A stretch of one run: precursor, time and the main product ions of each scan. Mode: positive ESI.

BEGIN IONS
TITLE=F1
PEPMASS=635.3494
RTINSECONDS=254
129.065 21
155.076 20
184.101 18
185.093 32
187.059 22
199.141 19
227.104 41
228.108 18
229.132 33
244.114 19
245.122 19
246.142 19
261.123 31
268.109 20
296.178 20
341.186 44
344.181 100
345.184 41
359.204 19
377.169 24
399.200 20
402.055 21
441.251 20
456.258 23
475.242 21
486.292 22
569.199 25
624.275 19
END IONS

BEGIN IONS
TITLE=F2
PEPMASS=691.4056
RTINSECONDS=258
120.087 22
167.110 34
183.106 40
183.157 23
195.113 33
200.123 23
211.139 40
227.101 51
229.110 31
229.149 37
235.141 28
245.109 35
251.141 27
296.187 22
314.180 29
326.214 27
339.202 22
342.187 24
344.173 100
376.222 27
376.730 22
455.258 48
474.289 23
555.325 23
583.321 82
584.315 69
651.396 25
682.408 27
END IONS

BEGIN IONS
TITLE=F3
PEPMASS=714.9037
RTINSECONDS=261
120.078 15
172.149 17
228.145 16
229.162 64
253.179 16
286.189 26
326.218 16
337.227 16
344.187 16
383.229 100
410.126 16
427.239 16
441.250 32
501.751 20
510.706 16
552.837 18
569.320 16
592.292 17
604.309 34
605.289 16
610.342 18
622.041 16
636.374 18
639.389 32
652.249 16
668.321 21
711.370 16
711.442 16
END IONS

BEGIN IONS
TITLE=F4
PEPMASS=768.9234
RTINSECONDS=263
169.133 8
193.004 6
227.111 6
242.148 13
245.113 100
246.116 8
281.192 8
310.211 11
342.171 9
344.167 6
356.155 7
367.233 6
385.242 6
395.257 8
401.206 11
453.223 6
455.315 8
526.310 6
555.315 6
582.834 7
583.323 23
584.325 8
611.367 14
612.369 15
682.432 14
710.419 25
711.440 14
765.895 8
END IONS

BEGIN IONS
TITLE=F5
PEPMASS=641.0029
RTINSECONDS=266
111.080 70
136.076 61
154.078 35
167.082 35
211.133 36
215.138 41
229.125 36
233.129 41
245.103 59
246.126 41
343.091 35
365.064 38
372.238 38
393.177 38
413.263 50
457.141 43
461.300 36
477.267 35
502.236 36
554.182 39
558.255 37
572.927 37
586.300 53
599.245 50
602.025 100
602.824 39
630.878 46
633.666 57
END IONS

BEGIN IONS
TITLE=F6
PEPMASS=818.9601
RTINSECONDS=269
200.107 8
212.115 10
227.100 17
229.118 12
245.129 21
258.131 11
272.157 11
302.136 10
344.188 100
345.176 29
375.208 10
401.212 14
409.294 9
419.185 10
454.224 14
472.243 12
481.281 8
500.268 10
555.321 9
583.296 17
583.339 19
584.295 11
618.768 9
622.036 12
650.217 14
682.420 17
710.426 31
712.369 9
END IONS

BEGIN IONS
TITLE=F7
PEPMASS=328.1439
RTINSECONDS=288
165.092 21
185.160 15
192.026 18
197.987 14
201.134 15
207.122 14
210.855 11
220.839 12
244.140 17
245.125 26
251.106 5
266.115 24
268.119 18
275.123 18
287.287 14
289.124 16
297.176 8
298.130 100
304.666 6
305.120 21
307.063 11
308.195 13
324.082 9
END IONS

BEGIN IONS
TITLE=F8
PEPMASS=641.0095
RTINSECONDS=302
122.062 38
262.826 26
290.917 20
310.980 29
311.957 26
339.101 25
344.938 30
390.042 25
405.214 24
406.918 22
407.874 22
413.255 18
430.207 31
438.864 20
476.075 22
506.926 18
536.977 23
538.026 16
553.928 16
564.202 27
582.002 25
583.339 16
584.548 23
602.013 100
603.018 21
614.860 24
622.037 21
638.086 20
END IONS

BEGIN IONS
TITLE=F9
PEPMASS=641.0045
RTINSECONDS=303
137.022 22
169.077 26
217.078 24
338.201 23
350.873 27
363.986 20
378.769 26
410.154 21
412.915 27
438.007 29
444.744 20
452.988 25
456.992 21
460.984 22
483.267 19
489.866 26
498.660 24
520.205 18
534.766 27
543.135 25
553.013 20
559.940 17
565.656 34
575.006 20
582.009 17
602.020 100
603.023 18
632.212 26
END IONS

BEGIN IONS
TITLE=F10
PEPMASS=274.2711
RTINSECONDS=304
102.103 8
106.088 9
149.099 5
189.122 6
194.943 9
205.052 12
208.989 6
210.968 5
214.893 4
222.943 6
229.056 10
230.248 7
231.004 8
237.186 13
244.107 4
254.248 56
255.264 10
256.267 12
266.905 9
272.228 6
272.247 7
274.269 100
END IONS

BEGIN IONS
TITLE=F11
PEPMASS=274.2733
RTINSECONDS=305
106.094 20
107.083 18
166.939 9
174.902 13
197.912 11
212.229 12
212.905 16
217.114 13
224.225 9
231.067 9
232.111 7
254.246 21
256.235 5
256.267 11
257.278 18
274.271 100
END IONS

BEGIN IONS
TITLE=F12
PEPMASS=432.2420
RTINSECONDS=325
107.064 13
107.092 39
111.041 10
119.082 100
119.096 73
120.087 10
129.044 9
131.043 11
135.048 10
135.080 80
136.094 11
188.998 13
205.126 9
215.116 18
245.904 10
266.914 7
281.128 4
284.815 7
290.980 15
295.188 14
317.161 12
321.173 12
336.148 13
373.135 8
END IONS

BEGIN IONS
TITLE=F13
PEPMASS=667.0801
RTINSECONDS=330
162.914 4
171.016 2
193.909 3
251.107 4
306.904 3
311.111 3
311.159 3
318.971 2
333.954 4
353.941 2
376.886 3
387.988 3
414.031 5
423.299 4
455.988 4
457.992 2
477.985 6
539.951 3
540.003 6
541.069 3
558.024 3
558.072 3
559.205 3
622.018 100
622.251 3
623.026 25
623.105 12
647.003 3
END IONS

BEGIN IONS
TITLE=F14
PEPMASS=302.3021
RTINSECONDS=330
106.087 33
127.107 13
184.863 12
190.953 13
212.038 14
224.936 12
258.273 11
284.297 16
285.296 9
297.864 12
302.305 100
END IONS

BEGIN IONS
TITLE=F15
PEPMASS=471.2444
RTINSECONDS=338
136.937 15
172.946 13
176.992 11
192.962 17
195.002 25
199.070 12
215.972 12
228.992 20
311.214 13
311.255 76
312.276 12
329.207 19
333.239 13
346.963 11
351.226 16
351.276 14
364.998 13
391.137 15
392.187 14
413.217 14
429.180 58
430.166 11
430.209 14
431.218 100
447.188 43
448.209 11
451.182 11
465.191 11
END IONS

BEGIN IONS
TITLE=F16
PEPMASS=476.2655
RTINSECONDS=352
120.964 31
121.078 13
123.033 7
139.143 7
153.127 11
163.980 7
164.006 35
165.093 12
194.965 8
195.010 7
195.170 7
214.993 8
220.175 9
236.012 8
257.219 7
311.267 17
313.272 100
314.244 15
314.265 21
336.251 8
339.256 8
369.150 13
387.158 7
403.144 10
431.278 9
433.212 11
433.235 10
451.226 7
END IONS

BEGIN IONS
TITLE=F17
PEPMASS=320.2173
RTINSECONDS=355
103.058 7
115.029 7
120.082 100
121.076 14
122.080 7
131.045 11
145.004 10
153.992 7
166.093 18
166.870 7
175.055 9
183.032 7
191.104 6
200.083 7
239.035 10
252.147 7
257.159 5
280.877 6
303.227 8
END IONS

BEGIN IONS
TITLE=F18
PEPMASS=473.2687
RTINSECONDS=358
136.934 3
145.999 3
155.000 4
164.003 4
176.984 4
192.955 3
195.004 3
290.939 8
291.054 3
308.928 4
313.231 6
313.275 32
346.958 6
364.974 10
367.982 3
382.993 3
393.181 4
415.152 3
415.224 22
416.184 3
431.189 8
433.159 7
433.236 100
434.237 4
449.205 23
450.199 6
451.203 5
467.209 10
END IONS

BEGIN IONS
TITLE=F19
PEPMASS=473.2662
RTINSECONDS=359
120.958 6
120.971 4
136.917 5
228.975 4
257.241 8
259.808 4
270.946 4
290.938 5
308.943 19
313.271 48
314.304 4
326.947 7
335.248 5
347.923 4
353.269 7
364.951 5
364.986 9
415.216 15
431.140 6
431.188 14
433.232 100
433.423 10
449.181 20
449.213 22
450.202 9
467.208 9
467.245 4
468.188 4
END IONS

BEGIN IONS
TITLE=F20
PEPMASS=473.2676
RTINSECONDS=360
140.082 7
145.996 7
164.029 5
172.953 4
192.958 5
194.997 19
195.029 5
210.972 5
228.965 4
228.998 5
252.939 5
290.937 5
305.953 5
308.944 11
313.272 33
315.294 4
343.040 5
346.967 7
353.405 5
364.979 11
374.171 6
415.219 16
432.184 4
433.240 100
433.508 10
434.252 9
449.205 22
450.203 7
END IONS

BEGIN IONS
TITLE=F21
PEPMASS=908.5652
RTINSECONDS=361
143.082 13
216.065 16
313.240 41
313.279 100
314.278 22
314.308 12
315.272 12
343.151 13
393.232 17
393.261 14
436.295 33
436.338 17
454.238 38
454.279 23
454.318 63
455.224 30
455.286 20
455.330 19
456.338 18
475.241 12
526.637 13
539.020 19
560.158 17
622.071 11
658.349 12
793.003 12
836.265 17
893.564 14
END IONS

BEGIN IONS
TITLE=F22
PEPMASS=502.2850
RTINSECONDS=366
113.088 7
120.959 14
121.106 9
123.107 7
139.114 7
164.014 6
173.028 7
176.983 11
192.950 7
195.010 24
261.175 6
290.936 10
308.966 8
313.269 9
321.212 6
326.952 8
339.287 33
340.303 10
341.290 10
345.115 6
441.197 9
441.234 26
441.271 12
457.204 13
459.244 100
460.242 41
475.222 24
477.213 7
END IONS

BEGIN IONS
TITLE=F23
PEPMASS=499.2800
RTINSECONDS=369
109.100 5
135.119 13
145.054 8
164.011 8
176.995 7
194.996 16
206.100 7
210.969 8
270.087 7
284.044 10
292.051 7
299.053 6
309.235 10
333.988 9
337.198 7
339.290 27
346.142 6
360.693 7
369.102 7
379.286 9
441.235 15
451.141 6
458.194 12
459.163 6
459.252 100
460.228 7
475.201 12
493.227 6
END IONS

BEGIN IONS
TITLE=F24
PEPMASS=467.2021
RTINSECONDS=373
155.988 11
198.963 31
199.973 18
217.051 14
220.050 9
242.951 59
244.972 10
293.130 12
311.081 26
312.087 10
337.075 15
355.082 79
356.073 10
356.970 5
357.083 17
358.154 6
371.166 14
373.088 7
385.286 5
401.141 8
407.237 5
459.124 7
467.204 100
END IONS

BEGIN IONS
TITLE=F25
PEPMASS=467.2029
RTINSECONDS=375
181.032 21
198.963 60
205.005 17
212.984 19
224.945 7
235.080 10
242.923 6
242.961 33
265.276 12
269.092 12
296.265 6
296.317 18
297.003 6
311.095 44
312.079 11
318.709 8
327.292 100
328.290 18
340.186 15
355.083 36
355.134 12
356.053 8
356.089 14
366.677 22
376.086 15
435.193 17
465.224 12
END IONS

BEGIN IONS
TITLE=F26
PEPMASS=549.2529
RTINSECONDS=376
97.109 11
133.087 13
136.932 16
172.945 9
176.953 11
180.034 9
190.969 10
192.959 17
198.971 10
230.993 11
275.110 11
321.242 9
325.075 13
331.055 11
343.090 13
344.009 12
357.220 10
394.255 9
422.490 11
438.219 10
457.209 92
457.706 16
458.203 24
461.018 14
463.217 12
475.213 100
476.205 26
477.230 11
END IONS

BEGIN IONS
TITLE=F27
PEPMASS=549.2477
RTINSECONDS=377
136.930 17
190.958 12
192.959 24
196.939 13
210.968 43
214.235 13
220.953 13
228.974 36
236.945 14
240.993 14
251.179 14
254.135 13
284.132 16
293.092 15
321.205 34
321.261 15
327.067 12
334.072 18
362.108 15
367.967 13
399.917 13
457.211 100
458.206 26
459.212 12
475.221 84
476.219 35
477.229 14
493.271 19
END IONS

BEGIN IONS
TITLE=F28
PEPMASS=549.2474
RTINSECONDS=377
154.943 7
192.962 22
235.001 12
275.096 13
302.024 16
303.018 14
310.976 6
313.020 15
322.197 19
337.217 12
339.203 10
340.280 10
390.008 9
401.178 17
419.150 14
451.336 15
457.172 16
457.211 20
457.390 14
458.229 11
475.216 100
476.218 23
477.237 8
478.020 10
480.674 5
493.223 21
493.275 5
547.348 11
END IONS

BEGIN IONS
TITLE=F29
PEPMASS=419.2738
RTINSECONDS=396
136.018 11
193.050 6
239.092 9
243.050 4
263.876 4
273.103 8
290.199 5
294.122 11
295.826 9
303.190 8
310.025 14
311.188 9
321.184 8
342.151 8
359.183 6
379.139 9
415.241 9
417.193 11
419.270 100
END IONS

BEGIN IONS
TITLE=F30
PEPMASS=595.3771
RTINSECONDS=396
158.915 7
160.117 9
174.060 11
182.957 6
241.238 10
273.141 13
284.875 7
320.850 9
356.671 6
377.271 11
379.323 8
415.220 6
423.136 6
436.743 3
466.331 8
503.733 11
520.279 11
525.102 7
528.973 5
531.289 9
592.949 6
595.382 100
END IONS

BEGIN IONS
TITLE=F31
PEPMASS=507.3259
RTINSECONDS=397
136.106 10
147.064 13
186.966 15
203.099 12
204.983 21
247.897 8
264.199 7
303.047 7
313.230 11
339.265 15
343.113 9
348.791 5
373.817 7
389.167 6
394.010 8
404.421 9
404.797 14
463.234 12
467.209 8
507.323 100
END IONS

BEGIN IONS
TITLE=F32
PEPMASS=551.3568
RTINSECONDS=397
140.071 63
142.061 43
150.948 100
168.957 70
185.071 67
242.974 23
248.873 63
259.177 66
263.030 70
265.166 39
279.730 61
282.777 82
295.239 37
350.873 43
356.213 42
371.161 43
383.000 74
385.055 52
397.179 74
397.824 59
409.263 43
421.214 37
431.169 32
445.240 47
459.112 27
463.246 51
466.807 31
475.025 26
END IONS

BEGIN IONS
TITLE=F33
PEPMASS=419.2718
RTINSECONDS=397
140.062 73
165.056 74
171.943 27
177.052 100
178.128 72
206.902 34
293.102 44
330.282 28
333.157 60
339.185 48
347.184 73
355.222 81
363.199 96
390.109 63
END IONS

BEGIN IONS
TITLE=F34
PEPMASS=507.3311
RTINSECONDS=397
97.099 9
133.062 4
136.931 7
159.005 4
177.030 6
186.974 4
187.984 6
190.964 5
199.092 5
200.103 7
246.977 4
247.228 6
266.140 5
283.075 4
284.949 4
319.207 5
344.977 4
363.163 4
371.154 4
381.217 6
407.219 4
415.167 4
421.235 5
422.215 4
428.835 5
449.205 5
465.113 5
507.329 100
END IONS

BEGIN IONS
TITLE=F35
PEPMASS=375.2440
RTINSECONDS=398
111.060 11
135.041 6
135.079 9
204.898 6
219.115 11
249.111 18
271.048 5
331.211 4
375.249 100
END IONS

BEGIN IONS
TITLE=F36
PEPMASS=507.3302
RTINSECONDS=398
112.033 10
112.072 13
112.993 6
123.034 9
127.044 6
149.167 8
150.947 9
155.098 7
200.086 7
215.131 7
226.939 5
236.997 11
247.042 7
261.111 7
278.130 7
313.150 6
339.294 5
343.061 6
367.299 8
381.217 6
383.198 5
439.195 5
449.092 5
452.886 5
465.803 6
467.197 4
505.348 5
507.323 100
END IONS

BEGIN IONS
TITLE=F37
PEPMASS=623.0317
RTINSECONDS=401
269.933 11
287.949 8
289.939 6
289.970 6
331.943 10
331.968 11
349.953 7
351.966 10
352.939 7
353.964 6
393.963 15
393.995 14
413.978 16
415.936 6
415.970 15
416.040 7
455.984 20
458.013 7
476.003 32
476.069 6
477.993 38
478.004 39
478.998 7
540.016 100
540.117 9
541.008 14
558.021 34
558.119 7
END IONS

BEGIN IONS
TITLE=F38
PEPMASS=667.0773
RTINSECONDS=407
170.963 10
173.075 10
186.978 9
198.925 11
261.050 9
285.903 9
317.236 10
331.015 11
334.933 9
345.975 12
429.053 10
461.190 9
478.982 12
493.104 10
495.236 14
495.261 23
514.692 8
539.947 8
539.984 13
540.026 29
540.072 10
558.039 10
621.824 10
621.949 45
622.009 100
622.051 80
622.945 12
623.061 26
END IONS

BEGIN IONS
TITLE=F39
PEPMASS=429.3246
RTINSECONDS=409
261.025 87
307.012 67
311.130 52
406.909 74
411.122 100
423.824 33
END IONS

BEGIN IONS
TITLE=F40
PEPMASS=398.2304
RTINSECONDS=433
138.087 11
149.018 100
150.022 11
151.035 5
166.128 6
208.070 5
239.081 10
240.099 54
241.090 10
241.108 10
250.076 11
252.078 4
266.074 20
266.111 8
267.076 22
267.104 11
268.049 5
268.090 36
269.100 9
270.121 6
285.108 7
296.110 7
296.146 6
297.132 6
354.155 8
354.192 7
369.190 8
369.217 10
END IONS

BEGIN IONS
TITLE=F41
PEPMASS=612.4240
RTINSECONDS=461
200.860 52
323.114 73
405.880 86
417.897 86
427.816 38
443.929 100
452.307 70
499.227 54
512.421 39
554.068 79
609.318 58
610.386 100
END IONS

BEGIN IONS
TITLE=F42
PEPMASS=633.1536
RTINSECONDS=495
146.898 16
156.955 19
166.165 20
212.064 17
223.052 62
225.037 21
225.063 24
226.040 17
226.221 15
237.203 21
264.105 16
266.994 15
268.006 17
284.811 16
284.993 20
297.066 18
299.056 21
300.071 21
341.024 16
355.048 30
357.067 25
358.063 15
359.059 26
360.019 23
373.087 27
493.400 100
494.337 24
494.419 32
END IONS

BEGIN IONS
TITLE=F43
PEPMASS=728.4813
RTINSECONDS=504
154.092 14
175.130 17
178.967 14
284.818 8
286.935 18
304.976 12
324.789 9
333.140 13
358.790 13
381.134 8
392.930 8
424.121 13
446.712 7
450.341 13
454.193 13
463.055 5
468.791 13
488.305 9
498.299 14
520.921 17
521.304 10
523.286 9
557.332 16
584.910 18
618.133 9
678.089 11
711.457 9
728.488 100
END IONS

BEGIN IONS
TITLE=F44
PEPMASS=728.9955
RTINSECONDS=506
165.921 58
189.107 57
233.167 51
242.838 54
249.074 42
250.170 35
276.112 31
285.872 46
337.252 35
370.862 45
382.242 54
390.970 31
392.167 46
443.219 47
447.317 20
448.303 43
484.269 33
515.841 33
557.422 30
559.440 20
590.929 45
591.283 34
608.621 20
629.483 29
648.404 15
648.931 23
678.489 27
728.992 100
END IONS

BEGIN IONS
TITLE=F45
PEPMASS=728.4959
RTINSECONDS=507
152.067 100
176.052 63
212.986 80
216.075 58
271.147 52
278.148 49
376.953 61
381.076 48
393.300 53
403.732 70
410.762 52
413.251 91
414.141 66
415.270 73
429.273 46
474.844 95
487.007 41
505.053 70
542.595 58
548.731 52
560.979 70
603.374 59
620.599 39
656.052 53
END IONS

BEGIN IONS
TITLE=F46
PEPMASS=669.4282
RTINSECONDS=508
121.066 21
140.063 25
203.136 11
265.263 12
284.808 15
286.806 8
301.197 11
344.749 8
399.402 16
400.738 9
429.159 13
454.810 10
458.263 8
485.717 16
540.085 4
557.972 7
613.269 11
621.940 6
622.013 100
623.021 25
624.849 6
654.428 11
END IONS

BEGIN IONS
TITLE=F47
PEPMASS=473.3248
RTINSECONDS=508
147.108 13
153.007 19
168.065 9
249.063 40
258.897 6
305.126 77
306.133 33
354.895 8
361.188 100
362.192 24
417.258 16
471.156 8
471.201 9
471.293 12
471.376 10
END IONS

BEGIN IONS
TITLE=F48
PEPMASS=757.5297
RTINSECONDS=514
154.093 47
181.948 47
182.074 36
190.911 86
194.999 98
198.084 60
224.144 77
229.928 92
240.168 79
266.101 48
285.815 100
303.829 42
335.834 45
344.021 41
387.249 39
506.665 33
522.904 41
527.053 42
544.391 59
567.441 45
583.358 48
583.450 53
585.484 66
593.407 41
618.539 44
649.986 54
755.384 52
755.503 40
END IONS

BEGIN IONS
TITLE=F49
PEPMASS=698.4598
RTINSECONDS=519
162.904 19
190.826 16
190.897 22
191.897 23
192.901 16
206.893 18
226.069 22
227.098 31
240.022 21
259.076 20
284.807 24
299.062 19
311.823 22
349.898 20
398.226 17
404.680 20
419.316 22
488.312 16
508.448 24
511.311 19
520.903 25
521.350 20
529.156 20
603.505 16
604.440 18
690.800 22
696.437 24
698.460 100
END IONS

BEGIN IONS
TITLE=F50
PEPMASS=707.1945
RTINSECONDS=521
107.962 53
149.050 46
167.044 82
167.088 78
198.982 47
224.044 52
225.066 100
230.138 77
267.026 50
269.960 44
279.157 48
283.039 48
287.996 54
301.061 86
341.041 57
342.993 63
355.059 54
356.088 65
357.068 78
360.033 61
360.129 52
360.951 48
373.092 47
379.183 44
452.104 50
455.205 44
487.159 43
536.372 43
END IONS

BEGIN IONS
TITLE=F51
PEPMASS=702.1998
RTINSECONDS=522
158.970 13
223.054 53
223.094 17
225.045 23
271.039 14
281.036 13
284.942 13
286.001 18
289.181 14
297.072 16
297.107 16
299.056 24
299.089 18
343.102 12
355.077 100
356.072 38
356.129 16
357.068 26
359.015 22
360.014 16
371.066 25
371.104 35
372.112 28
429.051 21
429.085 27
429.120 37
430.982 14
699.934 13
END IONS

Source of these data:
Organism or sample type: Vibrio mediterranei
MS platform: maXis
Method: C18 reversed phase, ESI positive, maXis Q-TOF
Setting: 28 °C
Treatment: monoculture
Material: bacterial culture
Dataset: Metabolomes from O. patagonica - V. mediterranei - V. coralliilyticus co-cultures
MassIVE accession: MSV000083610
